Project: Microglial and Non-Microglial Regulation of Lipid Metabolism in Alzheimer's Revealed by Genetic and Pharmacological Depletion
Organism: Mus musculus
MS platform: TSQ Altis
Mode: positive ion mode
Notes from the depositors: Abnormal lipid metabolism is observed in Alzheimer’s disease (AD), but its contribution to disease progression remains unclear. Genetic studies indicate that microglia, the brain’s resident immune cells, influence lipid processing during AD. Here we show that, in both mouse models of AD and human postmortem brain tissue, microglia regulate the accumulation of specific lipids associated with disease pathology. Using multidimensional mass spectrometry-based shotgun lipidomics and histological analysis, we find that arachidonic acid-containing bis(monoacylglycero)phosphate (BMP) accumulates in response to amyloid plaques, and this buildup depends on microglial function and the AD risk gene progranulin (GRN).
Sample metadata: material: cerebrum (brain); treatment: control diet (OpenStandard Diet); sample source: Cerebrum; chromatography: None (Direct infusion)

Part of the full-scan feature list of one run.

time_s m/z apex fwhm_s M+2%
305 707.1 2.3e5 10 -
305 853.4 2.2e5 247 -
305 905.6 2.2e5 273 -
305 963.6 2.2e5 253 -
305 867.3 2.1e5 253 -
305 723.5 7.3e5 52 -
305 850.6 5.2e5 7 -
305 746.5 4.9e5 248 -
305 637.0 4.5e5 255 -
305 990.6 3.0e5 6 -
305 860.8 3.0e5 9 -
305 631.3 2.9e5 246 -
305 621.0 2.6e5 252 -
305 900.5 2.4e5 249 -
305 671.0 2.4e5 264 -
305 857.7 2.4e5 250 -
305 858.5 2.3e5 251 -
305 942.2 2.2e5 9 -
305 627.5 2.1e5 275 -
305 903.1 2.1e5 3 -
305 969.9 2.1e5 256 -
305 984.1 2.1e5 12 -
305 726.1 2.1e5 248 -
305 656.9 2.0e5 256 -
306 748.6 4.0e5 258 -
306 870.7 3.0e5 5 -
306 872.6 3.0e5 18 -
306 871.4 3.0e5 258 -
306 826.6 2.9e5 252 -
306 828.0 2.6e5 18 -
306 907.0 2.3e5 14 -
306 844.2 2.2e5 255 -
306 886.4 2.2e5 248 -
306 860.2 2.1e5 11 -
306 920.7 2.1e5 11 -
307 736.6 4.5e5 259 -
307 640.4 2.7e5 249 -
307 895.6 2.5e5 16 -
307 916.9 2.3e5 10 -
307 927.5 2.1e5 18 -
307 889.9 2.1e5 10 -
308 854.7 5.4e5 6 -
308 923.7 2.7e5 252 -
308 629.1 2.6e5 261 -
308 735.9 2.4e5 6 -
308 999.4 2.3e5 8 -
308 837.2 2.3e5 253 -
308 621.3 2.3e5 18 -
308 932.6 2.2e5 5 -
308 998.1 2.1e5 26 -
308 903.6 2.1e5 262 -
308 618.3 2.0e5 266 -
309 832.5 4.7e5 251 -
309 653.2 3.2e5 253 -
309 691.4 2.6e5 257 -
309 912.4 2.4e5 253 -
309 712.5 2.3e5 256 -
309 642.8 2.3e5 10 -
309 843.5 2.3e5 253 -
309 878.4 2.0e5 249 -
309 730.6 3.8e5 259 -
309 745.8 2.7e5 9 -
309 901.5 2.3e5 255 -
309 643.4 2.2e5 14 -
309 662.0 2.1e5 13 -
309 926.2 2.1e5 17 -
309 964.3 2.1e5 33 -
309 977.2 2.1e5 10 -
309 610.3 2.1e5 253 -
310 672.6 4.3e5 6 -
310 828.7 3.0e5 9 -
310 844.9 2.9e5 257 -
310 733.4 2.7e5 261 -
310 922.7 2.3e5 266 -
310 895.0 2.2e5 8 -
310 987.9 2.1e5 14 -
310 685.8 2.0e5 252 -
311 811.1 3.5e5 6 -
311 873.7 2.9e5 10 -
311 667.4 2.5e5 17 -
311 900.8 2.4e5 10 -
311 634.5 2.2e5 18 -
311 981.1 2.2e5 22 -
312 940.8 2.8e5 16 -
312 825.0 2.2e5 11 -
312 625.3 2.1e5 10 -
313 746.7 4.2e5 17 -
313 870.4 4.0e5 268 -
313 869.6 3.6e5 9 -
313 675.4 3.6e5 254 -
313 894.5 2.4e5 7 -
313 858.1 2.4e5 8 -
313 677.0 2.4e5 6 -
313 872.1 2.2e5 25 -
313 859.1 2.1e5 15 -
313 984.6 2.1e5 261 -
313 896.2 2.1e5 16 -
313 861.3 2.0e5 11 -
313 652.6 3.2e5 18 -
313 651.6 3.2e5 9 -
313 939.4 2.3e5 256 -
313 659.3 2.2e5 276 -
313 726.7 2.1e5 5 -
313 959.4 2.0e5 25 -
314 778.4 5.2e5 18 -
314 750.8 4.1e5 257 -
314 880.7 2.4e5 271 -
314 916.5 2.3e5 18 -
314 930.8 2.2e5 71 -
314 976.8 2.2e5 6 -
315 866.6 3.9e5 14 -
315 830.6 3.6e5 262 -
315 661.0 2.3e5 22 -
315 876.9 2.2e5 6 -
315 878.0 2.2e5 26 -
316 803.6 8.1e5 55 -
316 722.5 5.6e5 297 -
316 717.6 3.2e5 8 -
316 809.8 3.1e5 6 -
316 884.6 2.6e5 30 -
316 704.3 2.6e5 18 -
316 645.1 2.1e5 260 -
316 917.9 2.1e5 27 -
317 752.2 3.9e5 6 -
317 605.0 3.2e5 8 -
317 641.4 3.1e5 31 -
317 604.4 2.8e5 7 -
317 934.4 2.4e5 18 -
317 882.7 2.4e5 267 -
317 612.9 2.4e5 22 -
317 878.7 2.3e5 23 -
317 941.3 2.2e5 261 -
317 845.6 3.1e5 268 -
317 862.9 2.2e5 10 -
317 852.9 2.1e5 12 -
317 639.8 2.0e5 16 -
317 651.0 2.0e5 6 -
318 699.6 2.4e5 33 -
318 633.0 2.3e5 10 -
318 713.6 2.3e5 3 -
318 702.7 2.2e5 265 -
319 675.0 3.1e5 30 -
319 821.3 2.9e5 7 -
319 936.7 2.7e5 10 -
319 630.8 2.5e5 14 -
319 967.1 2.3e5 6 -
319 835.5 2.2e5 7 -
319 926.8 2.1e5 18 -
319 650.5 2.1e5 13 -
319 968.4 2.1e5 31 -
320 861.8 2.6e5 261 -
320 663.4 2.5e5 26 -
320 721.6 2.3e5 10 -
320 642.9 2.1e5 14 -
321 637.4 7.1e5 9 -
321 636.5 3.6e5 8 -
321 837.6 3.4e5 25 -
321 786.3 3.1e5 6 -
321 635.9 2.8e5 8 -
321 708.2 2.3e5 8 -
321 618.8 2.3e5 27 -
321 686.9 2.3e5 27 -
321 944.4 2.2e5 264 -
321 964.9 2.2e5 5 -
321 875.1 2.2e5 14 -
321 665.6 2.1e5 20 -
321 644.3 2.0e5 5 -
321 822.1 3.6e5 6 -
321 749.8 2.8e5 6 -
321 744.9 2.7e5 13 -
321 651.3 2.5e5 18 -
321 858.5 2.3e5 7 -
321 901.4 2.3e5 13 -
321 874.6 2.3e5 27 -
321 995.8 2.2e5 19 -
321 649.7 2.2e5 4 -
321 973.1 2.1e5 26 -
321 705.1 2.1e5 22 -
322 629.5 3.9e5 34 -
322 628.5 3.1e5 18 -
322 956.7 2.4e5 36 -
322 895.8 2.4e5 10 -
322 860.0 2.2e5 35 -
322 913.3 2.2e5 5 -
322 955.7 2.2e5 17 -
322 954.7 2.2e5 20 -
322 973.5 2.1e5 293 -
323 787.6 1.0e6 14 -
323 896.5 3.0e5 26 -
323 971.7 2.9e5 4 -
323 601.3 2.5e5 55 -
323 934.0 2.2e5 17 -
323 986.0 2.2e5 10 -
323 858.8 2.2e5 13 -
324 897.9 2.8e5 8 -
324 691.3 2.5e5 10 -
324 611.0 2.4e5 63 -
324 857.4 2.3e5 26 -
324 948.4 2.3e5 269 -
324 709.8 2.2e5 7 -
